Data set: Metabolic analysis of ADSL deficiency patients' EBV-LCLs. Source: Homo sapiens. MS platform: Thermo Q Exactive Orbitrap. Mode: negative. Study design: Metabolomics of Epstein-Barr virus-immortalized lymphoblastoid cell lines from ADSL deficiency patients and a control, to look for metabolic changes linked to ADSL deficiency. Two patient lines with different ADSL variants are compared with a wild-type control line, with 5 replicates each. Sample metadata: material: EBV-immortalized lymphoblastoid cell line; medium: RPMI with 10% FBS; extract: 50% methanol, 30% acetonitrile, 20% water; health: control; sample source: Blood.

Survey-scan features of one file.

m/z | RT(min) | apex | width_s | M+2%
232.083 | 4.20 | 5.9e4 | 18 | -
84.009 | 4.22 | 8.2e5 | 23 | -
303.000 | 4.22 | 1.4e5 | 23 | -
132.868 | 4.22 | 1.3e5 | 101 | -
317.079 | 4.22 | 6.5e4 | 15 | -
239.065 | 4.22 | 6.3e4 | 13 | -
297.071 | 4.24 | 1.7e5 | 16 | -
128.045 | 4.24 | 1.2e5 | 28 | -
349.126 | 4.24 | 9.0e4 | 20 | -
124.002 | 4.24 | 9.0e4 | 5 | -
307.167 | 4.24 | 7.5e4 | 51 | -
98.025 | 4.26 | 5.7e5 | 20 | -
128.051 | 4.26 | 1.7e5 | 14 | -
168.028 | 4.26 | 1.5e5 | 38 | -
308.099 | 4.26 | 6.2e4 | 15 | -
241.108 | 4.26 | 6.0e4 | 52 | -
281.112 | 4.28 | 1.4e5 | 10 | -
130.094 | 4.28 | 9.2e4 | 14 | -
361.946 | 4.28 | 8.0e4 | 26 | -
122.976 | 4.28 | 6.0e4 | 40 | -
116.035 | 4.31 | 6.2e5 | 29 | -
143.916 | 4.31 | 8.4e4 | 75 | -
137.024 | 4.31 | 7.2e4 | 65 | -
135.971 | 4.31 | 7.0e4 | 16 | -
227.129 | 4.31 | 6.2e4 | 72 | -
126.020 | 4.33 | 2.6e5 | 26 | -
337.907 | 4.33 | 8.6e4 | 109 | -
226.003 | 4.33 | 7.5e4 | 27 | -
330.171 | 4.33 | 6.6e4 | 8 | -
94.978 | 4.33 | 6.2e4 | 19 | -
144.030 | 4.35 | 5.0e5 | 30 | -
76.970 | 4.35 | 3.0e5 | 40 | -
320.011 | 4.35 | 2.1e5 | 28 | -
177.041 | 4.35 | 6.5e4 | 26 | -
125.900 | 4.37 | 3.7e5 | 24 | -
283.164 | 4.37 | 8.7e4 | 13 | -
134.865 | 4.37 | 7.9e4 | 32 | -
223.798 | 4.37 | 6.6e4 | 56 | -
130.103 | 4.37 | 5.9e4 | 10 | -
74.025 | 4.39 | 2.2e5 | 37 | -
160.062 | 4.39 | 1.6e5 | 20 | -
104.035 | 4.39 | 1.4e5 | 31 | -
187.072 | 4.41 | 3.6e5 | 30 | -
114.936 | 4.41 | 1.8e5 | 5 | -
146.052 | 4.41 | 8.1e4 | 23 | -
219.141 | 4.41 | 5.8e4 | 5 | -
189.041 | 4.43 | 4.8e5 | 29 | -
165.077 | 4.43 | 1.6e5 | 16 | -
192.034 | 4.43 | 6.1e4 | 27 | -
126.987 | 4.45 | 9.6e4 | 18 | -
102.056 | 4.47 | 6.0e5 | 57 | -
176.002 | 4.47 | 1.5e5 | 29 | -
231.024 | 4.49 | 1.8e5 | 29 | -
310.126 | 4.49 | 9.2e4 | 13 | -
130.095 | 4.49 | 7.1e4 | 11 | -
273.992 | 4.49 | 6.7e4 | 23 | -
244.997 | 4.49 | 6.5e4 | 14 | -
242.999 | 4.49 | 6.0e4 | 16 | -
163.073 | 4.52 | 2.5e5 | 14 | -
219.186 | 4.52 | 1.2e5 | 9 | -
114.936 | 4.54 | 1.8e5 | 100 | -
226.068 | 4.54 | 1.1e5 | 14 | -
283.069 | 4.54 | 6.6e4 | 22 | -
219.144 | 4.56 | 6.4e4 | 6 | -
219.190 | 4.56 | 5.8e4 | 48 | -
129.092 | 4.58 | 6.6e5 | 8 | -
149.045 | 4.58 | 1.3e5 | 33 | -
219.164 | 4.58 | 1.2e5 | 65 | -
167.035 | 4.58 | 7.6e4 | 38 | -
219.208 | 4.58 | 7.0e4 | 38 | -
251.148 | 4.58 | 6.4e4 | 111 | -
129.056 | 4.60 | 4.6e5 | 134 | -
116.072 | 4.60 | 2.8e5 | 20 | -
218.067 | 4.60 | 8.3e4 | 33 | -
178.072 | 4.62 | 2.0e5 | 19 | -
170.102 | 4.62 | 1.1e5 | 96 | -
219.185 | 4.62 | 1.1e5 | 22 | -
283.164 | 4.64 | 1.0e5 | 18 | -
131.084 | 4.66 | 6.4e4 | 19 | -
102.020 | 4.68 | 4.0e5 | 28 | -
125.900 | 4.68 | 2.7e5 | 28 | -
170.079 | 4.68 | 1.2e5 | 19 | -
185.022 | 4.68 | 1.0e5 | 27 | -
128.072 | 4.68 | 1.0e5 | 70 | -
315.058 | 4.68 | 6.5e4 | 101 | -
167.071 | 4.68 | 5.8e4 | 29 | -
304.053 | 4.71 | 3.1e5 | 22 | -
214.071 | 4.73 | 9.6e4 | 44 | -
289.056 | 4.73 | 8.4e4 | 14 | -
219.187 | 4.75 | 1.2e5 | 22 | -
227.093 | 4.75 | 8.8e4 | 136 | -
130.095 | 4.75 | 7.0e4 | 9 | -
277.145 | 4.75 | 6.5e4 | 109 | -
73.030 | 4.77 | 4.6e5 | 6 | -
330.070 | 4.77 | 7.7e4 | 13 | -
130.072 | 4.77 | 7.2e4 | 13 | -
135.031 | 4.77 | 5.9e4 | 16 | -
203.068 | 4.79 | 4.2e5 | 30 | -
130.091 | 4.79 | 1.4e5 | 8 | -
301.121 | 4.79 | 7.1e4 | 13 | -
94.993 | 4.79 | 6.0e4 | 15 | -
131.091 | 4.81 | 7.7e5 | 9 | -
75.009 | 4.81 | 2.6e5 | 114 | -
76.970 | 4.83 | 3.2e5 | 25 | -
176.056 | 4.83 | 1.3e5 | 11 | -
219.141 | 4.83 | 6.4e4 | 38 | -
225.077 | 4.83 | 5.9e4 | 33 | -
233.022 | 4.87 | 7.1e4 | 18 | -
322.009 | 4.90 | 2.2e5 | 16 | -
188.036 | 4.90 | 1.5e5 | 19 | -
140.978 | 4.90 | 1.2e5 | 115 | -
262.145 | 4.90 | 7.8e4 | 125 | -
319.077 | 4.90 | 7.0e4 | 13 | -
117.929 | 4.92 | 8.3e4 | 71 | -
116.929 | 4.96 | 6.1e5 | 119 | -
121.051 | 4.96 | 3.7e5 | 18 | -
78.919 | 4.96 | 2.6e5 | 67 | -
84.991 | 4.96 | 5.9e4 | 34 | -
129.092 | 4.98 | 6.6e5 | 11 | -
115.040 | 4.98 | 4.6e5 | 29 | -
206.047 | 4.98 | 2.0e5 | 136 | -
137.036 | 4.98 | 1.9e5 | 37 | -
113.036 | 4.98 | 1.0e5 | 43 | -
96.985 | 4.98 | 8.6e4 | 148 | -
232.026 | 4.98 | 8.1e4 | 19 | -
135.971 | 4.98 | 6.4e4 | 110 | -
125.900 | 5.00 | 2.6e5 | 19 | -
76.970 | 5.02 | 3.2e5 | 17 | -
157.025 | 5.02 | 1.5e5 | 27 | -
195.906 | 5.02 | 1.4e5 | 117 | -
199.007 | 5.02 | 1.1e5 | 121 | -
185.046 | 5.02 | 7.4e4 | 129 | -
257.091 | 5.04 | 8.4e4 | 18 | -
370.166 | 5.04 | 7.9e4 | 11 | -
284.110 | 5.06 | 1.5e5 | 16 | -
191.104 | 5.06 | 1.4e5 | 16 | -
219.186 | 5.06 | 1.2e5 | 9 | -
221.114 | 5.09 | 2.0e5 | 19 | -
120.067 | 5.09 | 1.8e5 | 24 | -
303.039 | 5.09 | 1.7e5 | 16 | -
125.900 | 5.11 | 2.4e5 | 13 | -
301.041 | 5.11 | 1.8e5 | 18 | -
129.092 | 5.13 | 7.3e5 | 11 | -
102.056 | 5.13 | 6.4e5 | 36 | -
73.030 | 5.13 | 4.9e5 | 40 | -
219.190 | 5.13 | 6.1e4 | 18 | -
85.030 | 5.19 | 4.4e5 | 84 | -
80.012 | 5.19 | 3.6e5 | 18 | -
78.919 | 5.19 | 2.3e5 | 10 | -
168.050 | 5.19 | 1.8e5 | 240 | -
181.087 | 5.19 | 6.3e4 | 28 | -
102.056 | 5.21 | 6.8e5 | 14 | -
310.903 | 5.23 | 6.8e4 | 67 | -
203.083 | 5.26 | 8.5e5 | 19 | -
129.092 | 5.26 | 6.8e5 | 18 | -
283.078 | 5.26 | 1.3e5 | 66 | -
194.906 | 5.28 | 7.5e5 | 123 | -
162.960 | 5.28 | 5.3e5 | 121 | -
76.970 | 5.28 | 3.0e5 | 10 | -
225.065 | 5.28 | 8.7e4 | 19 | -
214.022 | 5.28 | 7.8e4 | 21 | -
233.924 | 5.28 | 7.2e4 | 97 | -
96.978 | 5.30 | 3.4e5 | 37 | -
125.900 | 5.32 | 2.2e5 | 15 | -
180.034 | 5.32 | 1.9e5 | 25 | -
130.095 | 5.32 | 7.6e4 | 103 | -
267.160 | 5.32 | 6.2e4 | 24 | -
76.970 | 5.36 | 3.1e5 | 5 | -
190.072 | 5.36 | 1.4e5 | 35 | -
272.884 | 5.36 | 1.1e5 | 86 | -
312.915 | 5.36 | 1.1e5 | 82 | -
115.040 | 5.38 | 4.2e5 | 6 | -
96.960 | 5.38 | 1.2e5 | 5 | -
84.009 | 5.40 | 8.4e5 | 146 | -
259.130 | 5.40 | 6.4e4 | 38 | -
154.947 | 5.42 | 4.0e5 | 111 | -
268.925 | 5.42 | 8.4e4 | 80 | -
235.954 | 5.44 | 2.0e5 | 105 | -
128.035 | 5.47 | 6.1e5 | 42 | -
76.970 | 5.49 | 3.1e5 | 10 | -
313.931 | 5.49 | 1.0e5 | 68 | -
152.996 | 5.51 | 5.8e4 | 29 | -
121.030 | 5.53 | 9.2e5 | 29 | -
80.917 | 5.53 | 3.3e5 | 89 | -
173.957 | 5.53 | 3.2e5 | 99 | -
125.900 | 5.53 | 2.4e5 | 14 | -
174.955 | 5.53 | 2.2e5 | 91 | -
232.925 | 5.55 | 4.1e5 | 91 | -
96.978 | 5.55 | 3.2e5 | 30 | -
206.950 | 5.55 | 1.5e5 | 119 | -
242.078 | 5.55 | 1.3e5 | 19 | -
99.020 | 5.55 | 7.7e4 | 50 | -
194.940 | 5.55 | 6.1e4 | 62 | -
228.932 | 5.57 | 5.3e5 | 114 | -
294.904 | 5.57 | 1.9e5 | 109 | -
400.869 | 5.57 | 1.2e5 | 70 | -
312.012 | 5.57 | 1.1e5 | 114 | -
219.185 | 5.57 | 1.1e5 | 41 | -
377.983 | 5.57 | 8.9e4 | 86 | -
272.922 | 5.57 | 6.8e4 | 82 | -
